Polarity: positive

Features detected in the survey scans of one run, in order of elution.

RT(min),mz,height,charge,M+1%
15.56,156.997,3.3e1,-,-
15.56,704.703,3.0e1,-,-
15.56,717.549,3.0e1,-,-
15.57,141.961,1.2e2,-,-
15.57,453.415,6.4e1,-,-
15.57,461.387,5.9e1,-,-
15.57,515.425,5.7e1,-,-
15.57,649.648,3.4e1,-,-
15.58,529.426,8.1e1,-,-
15.58,497.491,8.0e1,-,-
15.58,633.609,4.4e1,-,-
15.58,499.505,4.0e1,-,-
15.58,747.578,3.4e1,-,-
15.58,565.459,3.1e1,-,-
15.58,523.499,9.7e1,-,-
15.58,618.598,9.1e1,-,-
15.58,284.913,7.7e1,-,-
15.58,146.984,6.0e1,-,-
15.58,462.406,5.9e1,-,-
15.58,596.621,5.6e1,-,-
15.58,453.787,5.3e1,-,-
15.58,527.434,5.0e1,-,-
15.58,349.289,4.8e1,-,-
15.58,692.706,4.5e1,-,-
15.58,174.964,4.2e1,-,-
15.58,138.981,3.6e1,-,-
15.58,688.524,3.5e1,-,-
15.58,327.264,3.0e1,-,-
15.59,530.471,8.9e1,-,-
15.59,554.561,8.6e1,-,-
15.59,464.426,7.6e1,-,-
15.59,545.478,6.8e1,-,-
15.59,142.993,5.5e1,-,-
15.59,503.426,5.3e1,-,-
15.59,663.478,4.4e1,-,-
15.59,568.474,3.9e1,-,-
15.60,608.616,8.6e1,-,-
15.60,511.501,8.4e1,-,-
15.60,616.589,6.6e1,-,-
15.60,589.563,5.8e1,-,-
15.60,640.579,5.6e1,-,-
15.60,302.901,4.3e1,-,-
15.60,472.486,3.3e1,-,-
15.61,482.473,1.1e2,-,-
15.61,575.542,8.5e1,-,-
15.61,507.463,8.5e1,-,-
15.61,483.473,7.0e1,-,-
15.61,516.442,6.8e1,-,-
15.61,461.382,6.8e1,-,-
15.61,605.578,5.7e1,-,-
15.61,662.659,5.7e1,-,-
15.61,499.400,5.6e1,-,-
15.61,672.645,5.3e1,-,-
15.61,686.551,4.0e1,-,-
15.62,518.474,1.2e2,-,-
15.62,512.419,1.2e2,-,-
15.62,566.570,1.1e2,-,-
15.62,141.986,1.1e2,-,-
15.62,544.487,9.4e1,-,-
15.62,659.521,6.5e1,-,-
15.62,463.397,6.5e1,-,-
15.62,513.523,6.3e1,-,-
15.62,408.367,6.0e1,-,-
15.62,473.366,5.7e1,-,-
15.62,660.654,5.7e1,-,-
15.62,435.374,5.3e1,-,-
15.62,554.448,4.6e1,-,-
15.62,533.374,4.5e1,-,-
15.62,597.507,4.3e1,-,-
15.62,678.672,4.2e1,-,-
15.62,458.370,3.9e1,-,-
15.62,444.349,3.8e1,-,-
15.63,519.471,8.9e1,-,-
15.63,481.453,8.3e1,-,-
15.63,409.355,4.8e1,-,-
15.63,678.261,3.7e1,-,-
15.64,580.585,1.1e2,-,-
15.64,485.387,9.5e1,-,-
15.64,648.645,6.6e1,-,-
15.64,603.569,5.9e1,-,-
15.64,436.389,5.6e1,-,-
15.64,501.399,5.5e1,-,-
15.64,273.173,4.7e1,-,-
15.64,460.387,4.4e1,-,-
15.64,551.539,8.9e1,-,-
15.64,591.572,7.3e1,-,-
15.64,636.645,7.1e1,-,-
15.64,650.644,6.6e1,-,-
15.64,616.473,6.1e1,-,-
15.64,676.672,5.3e1,-,-
15.64,433.351,5.3e1,-,-
15.64,790.588,4.6e1,-,-
15.64,469.463,4.0e1,-,-
15.64,393.317,3.6e1,-,-
15.64,217.107,3.2e1,-,-
15.64,417.314,3.1e1,-,-
15.65,415.305,5.9e1,-,-
15.65,291.257,4.5e1,-,-
15.65,663.662,3.8e1,-,-
15.65,381.332,3.6e1,-,-
15.65,322.298,3.1e1,-,-
15.66,551.534,1.2e2,-,-
15.66,542.446,1.0e2,-,-
15.66,644.611,5.8e1,1,56
15.66,513.422,5.2e1,-,-
15.66,658.632,4.7e1,-,-
15.66,420.358,3.6e1,-,-
15.66,367.312,3.5e1,-,-
15.66,355.287,3.3e1,-,-
15.67,466.427,1.1e2,-,-
15.67,186.982,1.0e2,-,-
15.67,453.410,7.0e1,-,-
15.67,500.520,4.6e1,-,-
15.67,336.299,4.2e1,-,-
15.67,630.478,3.6e1,-,-
15.68,445.329,1.0e2,-,-
15.68,608.607,1.0e2,-,-
15.68,620.618,8.9e1,-,-
15.68,456.454,6.9e1,-,-
15.68,391.295,6.6e1,-,-
15.68,434.369,4.4e1,-,-
15.68,676.686,4.3e1,-,-
15.68,286.911,4.2e1,-,-
15.68,730.569,3.2e1,-,-
15.69,530.462,1.1e2,-,-
15.69,438.390,1.0e2,-,-
15.69,610.623,8.2e1,1,46
15.69,476.417,6.6e1,-,-
15.69,545.478,6.3e1,-,-
15.69,437.379,6.2e1,-,-
15.69,384.347,5.8e1,-,-
15.69,623.640,4.9e1,-,-
15.69,666.696,4.6e1,-,-
15.69,577.390,4.6e1,-,-
15.69,704.696,3.7e1,-,-
15.69,313.911,3.2e1,-,-
15.69,702.691,3.2e1,-,-
15.69,563.539,1.1e2,-,-
15.69,396.338,9.1e1,-,-
15.69,475.400,7.8e1,-,-
15.69,557.469,7.6e1,-,-
15.69,543.457,7.2e1,-,-
15.69,533.356,4.8e1,-,-
15.69,513.525,4.2e1,-,-
15.69,660.486,3.4e1,-,-
15.69,659.636,3.4e1,-,-
15.69,156.995,3.2e1,-,-
15.70,604.577,1.2e2,-,-
15.70,507.467,9.7e1,-,-
15.70,632.615,7.7e1,-,-
15.70,568.585,7.4e1,-,-
15.70,491.433,7.2e1,-,-
15.70,605.591,6.2e1,-,-
15.70,664.677,5.5e1,-,-
15.70,442.428,4.7e1,-,-
15.70,426.401,4.6e1,-,-
15.70,241.892,4.3e1,-,-
15.71,401.290,9.9e1,-,-
15.71,544.486,9.3e1,-,-
15.71,487.381,9.1e1,-,-
15.71,575.530,9.0e1,-,-
15.71,470.472,7.8e1,-,-
15.71,540.451,6.5e1,-,-
15.71,448.391,5.4e1,-,-
15.71,541.555,5.1e1,-,-
15.71,716.551,4.7e1,-,-
15.71,407.337,4.6e1,-,-
15.71,619.604,4.5e1,-,-
15.71,663.474,4.0e1,-,-
15.71,472.374,3.0e1,-,-
15.72,452.406,1.2e2,-,-
15.72,484.486,1.1e2,-,-
15.72,495.470,9.7e1,-,-
15.72,284.914,6.0e1,-,-
15.72,394.348,6.0e1,-,-
15.72,149.026,5.6e1,-,-
15.72,336.293,3.4e1,-,-
15.73,648.650,7.9e1,1,58
15.73,519.462,7.1e1,-,-
15.73,473.378,6.8e1,-,-
15.73,463.402,6.8e1,-,-
15.73,384.353,5.9e1,-,-
15.73,339.342,4.9e1,-,-
15.73,583.519,4.7e1,-,-
15.73,349.286,4.4e1,-,-
15.74,424.373,1.2e2,-,-
15.74,632.609,1.1e2,-,-
15.74,478.436,8.5e1,-,-
15.74,539.543,8.3e1,-,-
15.74,479.441,8.0e1,-,-
15.74,541.441,5.3e1,-,-
15.74,471.364,5.3e1,-,-
15.74,393.321,4.1e1,-,-
15.74,661.653,3.9e1,-,-
15.75,606.598,1.1e2,-,-
15.75,577.551,8.8e1,-,-
15.75,102.093,4.0e1,-,-
15.75,241.886,3.9e1,-,-
15.75,625.642,3.5e1,-,-
15.75,355.293,3.3e1,-,-
15.75,558.505,9.8e1,-,-
15.75,422.373,7.9e1,-,-
15.75,468.460,7.8e1,-,-
15.75,589.551,7.4e1,-,-
15.75,609.604,6.5e1,-,-
15.75,587.531,5.8e1,-,-
15.75,407.348,4.6e1,-,-
15.75,678.269,3.9e1,-,-
15.75,442.447,3.1e1,-,-
15.75,579.459,3.1e1,-,-
15.75,677.677,3.1e1,-,-
15.75,758.587,3.0e1,-,-
15.76,454.384,1.2e2,-,-
15.76,594.589,1.1e2,1,60
15.76,596.608,8.5e1,1,57
15.76,490.431,7.7e1,-,-
15.76,411.363,7.1e1,-,-
15.76,672.536,6.6e1,-,-
15.77,492.455,1.2e2,-,-
15.77,459.353,6.6e1,-,-
15.77,469.363,5.7e1,-,-
15.77,619.590,5.7e1,-,-
15.77,354.295,3.4e1,-,-
15.78,517.446,8.4e1,-,-
15.78,746.574,7.2e1,-,-
15.78,554.449,6.1e1,-,-
15.78,621.610,5.7e1,-,-
15.78,555.574,5.2e1,-,-
15.78,499.511,4.8e1,-,-
15.78,595.493,4.0e1,-,-
15.78,412.384,4.0e1,-,-
15.78,494.811,3.9e1,-,-
15.79,540.554,1.2e2,-,-
15.79,646.629,7.7e1,-,-
15.79,379.311,7.5e1,-,-
15.79,380.333,7.4e1,-,-
15.79,443.335,7.0e1,-,-
15.79,642.591,6.9e1,-,-
15.79,540.437,6.5e1,-,-
15.79,291.259,4.4e1,-,-
15.79,500.520,4.2e1,-,-
15.79,686.194,3.6e1,-,-
15.79,760.577,3.5e1,-,-
15.80,561.519,9.7e1,-,-
15.80,411.354,6.3e1,-,-
15.80,559.502,6.1e1,-,-
15.80,790.593,5.1e1,-,-
15.80,597.623,3.8e1,-,-
15.80,445.335,1.2e2,-,-
15.80,648.639,1.0e2,-,-
15.80,547.503,9.2e1,-,-
15.80,636.636,8.9e1,1,62
15.80,597.508,7.6e1,-,-
15.80,589.539,7.5e1,-,-
15.80,461.383,6.0e1,-,-
15.80,488.408,5.9e1,-,-
15.80,419.334,5.0e1,-,-
15.80,747.582,4.7e1,-,-
15.80,611.527,4.7e1,-,-
15.80,149.026,4.5e1,-,-
15.80,652.678,4.0e1,-,-
15.80,702.693,3.6e1,-,-
15.81,507.473,9.7e1,-,-
15.81,521.485,9.6e1,-,-
15.81,504.449,9.2e1,-,-
15.81,435.369,7.9e1,-,-
15.81,542.566,4.4e1,-,-
15.81,514.535,4.3e1,-,-
15.81,322.301,3.1e1,-,-
15.82,512.519,1.2e2,-,-
15.82,401.289,1.1e2,-,-
15.82,423.356,9.4e1,-,-
15.82,484.491,7.8e1,-,-
15.82,449.384,7.5e1,-,-
15.82,469.446,5.3e1,-,-
15.82,617.478,5.0e1,-,-
15.82,291.254,4.9e1,-,-
15.82,712.644,4.5e1,-,-
15.82,751.528,4.1e1,-,-
15.82,420.347,3.8e1,-,-
15.82,115.966,3.1e1,-,-
15.83,634.626,1.1e2,1,49
15.83,533.484,9.8e1,-,-
15.83,357.262,9.4e1,-,-
15.83,464.415,8.3e1,-,-
15.83,626.565,8.1e1,-,-
15.83,477.418,8.0e1,-,-
15.83,433.350,6.2e1,-,-
15.83,474.399,5.7e1,-,-
15.83,322.296,4.8e1,-,-
15.83,351.278,4.3e1,-,-
15.83,672.649,4.0e1,-,-
15.83,458.367,3.7e1,-,-
15.83,758.600,3.0e1,-,-
15.84,335.281,1.0e2,-,-
15.84,608.613,9.9e1,-,-
15.84,425.378,6.7e1,-,-
15.84,456.455,6.0e1,-,-
15.84,460.375,5.6e1,-,-
15.84,371.289,5.0e1,-,-
15.84,431.333,4.5e1,-,-
15.84,623.633,4.3e1,-,-
15.85,519.467,9.4e1,-,-
15.85,453.411,7.4e1,-,-
15.85,790.604,5.8e1,-,-
15.85,429.325,5.2e1,-,-
15.85,527.548,4.9e1,-,-
15.85,405.335,3.7e1,-,-
15.85,686.669,3.6e1,-,-
15.85,485.502,3.1e1,-,-
15.86,628.554,1.0e2,-,-
15.86,505.445,8.7e1,-,-
15.86,589.555,8.6e1,-,-
15.86,487.386,8.4e1,-,-
15.86,503.428,8.2e1,-,-
15.86,377.314,6.2e1,-,-
15.86,703.554,5.3e1,-,-
15.86,412.377,4.7e1,-,-
15.86,393.222,4.5e1,-,-
15.86,485.494,4.1e1,-,-
15.86,533.360,3.7e1,-,-
15.86,249.190,3.6e1,-,-
15.86,704.534,3.6e1,-,-
15.86,639.537,3.2e1,-,-
15.86,636.643,8.5e1,1,53
15.86,379.306,7.8e1,-,-
15.86,662.658,7.5e1,-,-
15.86,648.646,7.5e1,-,-
15.86,473.372,7.3e1,-,-
15.86,613.533,6.7e1,-,-
15.86,617.589,6.3e1,-,-
15.86,407.336,5.9e1,-,-
15.87,547.497,1.0e2,-,-
15.87,575.533,1.0e2,-,-
15.87,533.481,9.4e1,-,-
15.87,501.413,7.7e1,-,-
15.87,408.361,6.7e1,-,-
15.87,471.370,6.4e1,-,-
15.87,644.621,6.1e1,-,-
15.87,149.024,5.2e1,-,-
15.87,542.575,3.9e1,-,-
15.87,748.571,3.3e1,-,-
15.88,535.503,1.2e2,-,-
15.88,577.552,1.1e2,-,-
15.88,539.535,1.1e2,-,-
15.88,422.369,8.1e1,-,-
15.88,624.640,8.0e1,-,-
15.88,443.341,7.3e1,-,-
15.88,554.452,6.5e1,-,-
15.88,486.404,4.9e1,-,-
15.88,611.637,4.5e1,-,-
15.88,569.591,4.2e1,-,-
15.88,674.498,4.0e1,-,-
15.88,486.505,3.8e1,-,-
15.88,453.792,3.3e1,-,-
15.88,430.334,3.1e1,-,-
15.89,620.609,1.1e2,-,-
15.89,475.400,7.9e1,-,-
15.89,462.407,5.7e1,-,-
15.89,555.568,5.6e1,-,-
15.89,596.509,5.5e1,-,-
15.89,674.669,5.2e1,-,-
15.89,457.350,4.9e1,-,-
15.89,716.549,4.5e1,-,-
15.89,649.651,3.9e1,-,-
15.90,549.518,1.1e2,-,-
15.90,553.552,8.9e1,-,-
15.90,545.487,7.7e1,-,-
15.90,450.403,7.6e1,-,-
15.90,502.429,6.7e1,-,-
15.90,515.430,6.6e1,-,-
15.90,527.536,6.3e1,-,-
15.90,666.684,4.5e1,-,-
15.91,542.445,1.2e2,-,-
15.91,602.564,1.2e2,-,-
15.91,424.371,1.2e2,-,-
15.91,622.629,1.0e2,-,-
15.91,495.460,9.0e1,-,-
15.91,646.622,8.9e1,-,-
15.91,481.447,8.8e1,-,-
15.91,380.326,8.6e1,-,-
15.91,421.354,8.3e1,-,-
15.91,411.360,6.7e1,-,-
15.91,644.493,5.4e1,-,-
15.91,217.107,4.2e1,-,-
15.91,529.430,1.2e2,-,-
15.91,498.507,1.1e2,1,33
15.91,466.425,1.1e2,-,-
15.91,616.580,1.0e2,-,-
15.91,493.448,9.4e1,-,-
15.91,581.584,6.7e1,-,-
15.91,597.515,6.1e1,-,-
15.91,354.294,4.9e1,-,-
15.91,804.622,3.0e1,-,-
15.92,526.539,1.0e2,1,46
15.92,511.497,9.4e1,-,-
15.92,441.379,8.5e1,-,-
15.92,527.424,7.7e1,-,-
15.92,448.386,6.7e1,-,-
15.92,672.540,6.1e1,-,-
